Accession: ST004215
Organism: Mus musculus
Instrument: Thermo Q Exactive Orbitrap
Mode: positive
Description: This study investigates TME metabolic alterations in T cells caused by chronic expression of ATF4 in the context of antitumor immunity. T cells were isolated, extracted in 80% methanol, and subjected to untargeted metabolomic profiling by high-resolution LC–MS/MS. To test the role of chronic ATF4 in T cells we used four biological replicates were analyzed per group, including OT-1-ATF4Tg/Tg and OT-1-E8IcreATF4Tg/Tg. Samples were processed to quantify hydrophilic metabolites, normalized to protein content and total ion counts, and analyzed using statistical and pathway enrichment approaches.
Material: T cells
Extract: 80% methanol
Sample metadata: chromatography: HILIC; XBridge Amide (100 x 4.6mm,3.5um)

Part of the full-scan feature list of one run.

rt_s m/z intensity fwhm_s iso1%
351 271.2741 4.5e4 7 -
351 186.9952 4.4e4 104 -
351 228.1127 3.4e4 14 -
351 146.1590 2.5e4 30 -
351 184.0565 1.8e4 19 -
351 372.2064 1.8e4 9 -
351 233.0782 1.7e4 16 -
351 104.0528 1.6e4 24 -
353 441.3316 3.7e5 9 24
353 221.1695 2.9e5 7 -
353 477.3085 1.5e5 9 -
353 310.1544 8.5e4 9 -
353 307.2010 7.7e4 7 -
353 199.0011 2.3e4 45 -
355 157.1699 6.1e4 9 -
355 343.3100 5.0e4 9 -
355 214.2163 2.2e4 7 -
355 122.0634 1.8e4 49 -
356 139.0500 3.3e5 7 -
356 396.3210 5.1e4 16 -
356 213.1147 5.0e4 9 -
356 132.0840 4.5e4 9 -
356 166.0930 2.7e4 28 -
356 158.1902 2.5e4 10 -
356 204.1745 2.2e4 9 -
356 200.0340 1.9e4 17 -
356 177.1021 1.7e4 31 -
356 188.0916 1.6e4 10 -
358 341.2944 1.2e5 7 -
358 389.2790 9.2e4 7 -
358 237.9786 4.6e4 43 -
358 246.1850 4.0e4 7 -
358 181.1697 3.9e4 9 -
358 192.1593 3.5e4 10 -
358 222.0049 3.4e4 48 -
358 184.1807 2.9e4 45 -
358 146.1710 2.7e4 21 -
358 228.1384 2.2e4 9 -
358 269.2221 1.9e4 14 -
358 511.2138 1.8e4 14 -
360 303.1198 1.2e5 10 -
360 146.0187 1.1e5 121 -
360 183.0612 4.4e4 52 -
360 98.9187 3.7e4 92 -
360 253.1907 3.1e4 9 -
360 160.9012 2.8e4 36 -
360 94.9296 2.7e4 52 -
362 129.1386 1.1e5 31 -
362 282.1906 9.8e4 10 -
362 268.1441 5.1e4 9 -
363 104.9923 2.6e5 59 -
363 158.1650 1.6e5 47 10
363 96.9218 1.2e5 59 -
363 203.2228 8.2e4 24 -
363 505.4108 6.6e4 10 44
363 268.2014 6.2e4 9 -
363 114.8926 5.8e4 102 -
363 122.9642 5.1e4 104 -
363 118.0827 4.3e4 19 -
363 147.1620 4.1e4 31 -
363 80.9931 3.4e4 23 -
363 80.9478 3.0e4 30 -
363 78.9557 2.7e4 31 -
363 288.1953 2.1e4 59 -
363 215.2229 2.1e4 17 -
363 262.9775 1.9e4 28 -
363 116.1069 1.8e4 67 -
363 395.4098 1.8e4 28 -
363 200.2006 1.7e4 10 -
363 154.8802 1.7e4 19 -
365 181.0282 4.8e5 50 6
365 165.0508 4.4e5 50 6
365 190.1435 4.2e5 24 10
365 170.0922 2.3e5 14 7
365 112.8957 2.2e5 102 -
365 197.1031 1.6e5 14 -
365 241.0491 1.0e5 40 -
365 176.1392 7.5e4 33 -
365 225.0716 7.2e4 33 -
365 177.0059 6.8e4 14 -
365 200.0227 6.3e4 40 -
365 161.0319 4.7e4 16 -
365 184.0453 3.6e4 35 -
365 183.1238 2.9e4 47 -
365 191.1539 2.8e4 10 -
365 172.8513 2.5e4 54 -
365 219.1781 2.4e4 21 -
365 224.0877 2.1e4 48 -
365 188.8253 2.1e4 69 -
365 119.0832 2.0e4 123 -
367 198.2088 9.7e4 9 -
367 214.1910 9.0e4 9 -
367 195.1854 5.9e4 10 -
367 184.1078 5.0e4 31 -
367 166.0512 4.1e4 42 -
367 190.0973 3.4e4 98 -
367 199.0388 3.0e4 57 -
367 208.0747 2.3e4 43 -
367 206.0272 2.1e4 35 -
367 152.0472 2.0e4 21 -
367 218.1537 1.8e4 12 -
367 161.1072 1.8e4 76 -
367 111.0916 1.7e4 47 -
368 121.0395 2.9e5 23 8
368 132.1059 1.7e5 86 -
368 132.0968 1.5e5 26 -
368 167.1541 5.1e4 10 -
368 126.0741 4.0e4 52 -
368 140.0013 3.2e4 43 -
370 378.3330 1.3e5 7 -
370 792.4936 6.0e4 5 -
370 118.0905 4.0e4 29 -
370 132.1133 2.9e4 31 -
370 137.0648 2.3e4 59 -
370 196.1331 1.6e4 24 -
372 82.0525 1.9e5 205 -
372 218.1747 1.8e5 23 -
372 196.1693 8.9e4 7 -
372 190.1586 6.8e4 12 -
372 149.0919 4.8e4 23 -
372 164.1433 3.9e4 10 -
372 132.1192 3.8e4 74 -
372 192.1744 3.8e4 7 -
372 192.1380 3.2e4 23 -
372 255.2426 2.9e4 9 -
372 283.2376 2.8e4 19 -
372 435.3150 2.6e4 7 -
372 446.2587 2.3e4 17 -
372 135.0844 1.9e4 38 -
372 135.1013 1.8e4 69 -
374 105.0658 1.9e5 23 -
374 178.1224 1.2e5 40 -
374 382.3418 7.7e4 9 -
374 124.0758 2.2e4 64 -
374 274.2009 2.0e4 17 -
374 164.1280 1.8e4 19 -
374 118.0918 1.8e4 10 -
374 142.1224 1.8e4 61 -
374 208.1329 1.8e4 7 -
375 156.1381 2.4e5 7 -
375 200.1642 2.1e5 16 11
375 204.1380 2.1e4 7 -
375 195.1489 1.7e4 16 -
377 260.1853 5.1e4 33 -
377 83.0627 4.0e4 29 -
377 228.1127 2.4e4 12 -
379 115.1229 4.2e4 28 -
379 132.0844 4.1e4 33 -
379 177.1384 2.1e4 14 -
379 136.0215 1.8e4 31 -
381 239.1750 2.1e4 9 -
382 174.1487 8.6e4 10 -
382 97.0760 4.7e4 80 -
382 84.0573 4.5e4 172 -
382 187.1439 2.9e4 19 -
382 220.1329 2.5e4 92 -
382 200.1755 2.4e4 10 -
382 104.0528 1.8e4 31 -
384 404.2063 2.7e5 10 -
384 344.2272 1.8e5 12 -
384 760.5826 1.7e5 10 -
384 176.1432 1.6e5 10 -
384 300.2014 1.5e5 7 -
384 324.2430 1.0e5 10 -
384 209.9870 4.8e4 50 -
384 118.0827 4.2e4 38 -
384 136.1120 1.9e4 17 -
384 126.0913 1.7e4 17 -
386 134.0710 2.2e4 102 -
388 171.1437 8.8e4 14 -
388 171.1563 7.0e4 9 -
389 132.0968 1.7e5 38 -
389 154.1225 1.1e5 10 -
389 172.1462 7.0e4 10 -
389 269.1071 2.5e4 245 -
391 231.1699 1.2e5 165 -
391 251.1276 5.2e4 45 -
391 153.1384 4.7e4 14 -
391 141.1387 3.8e4 15 -
393 376.2587 3.5e5 5 -
393 344.2273 1.8e5 7 -
393 300.2013 1.6e5 7 -
393 388.2537 1.6e5 17 -
393 372.2429 1.1e5 15 -
393 404.2061 9.6e4 7 -
393 731.9978 8.1e4 34 -
393 198.0103 7.6e4 52 -
393 358.2271 6.8e4 17 -
393 256.1753 5.8e4 9 -
393 194.0095 5.4e4 47 -
393 196.0066 5.2e4 47 -
393 244.1905 4.6e4 71 -
393 137.0458 4.2e4 22 -
393 718.0202 3.8e4 22 -
393 118.0906 3.7e4 17 -
393 211.9841 3.7e4 48 -
393 239.1487 3.6e4 22 -
393 91.9663 3.3e4 45 -
393 720.0172 2.7e4 40 -
393 144.0806 2.5e4 428 -
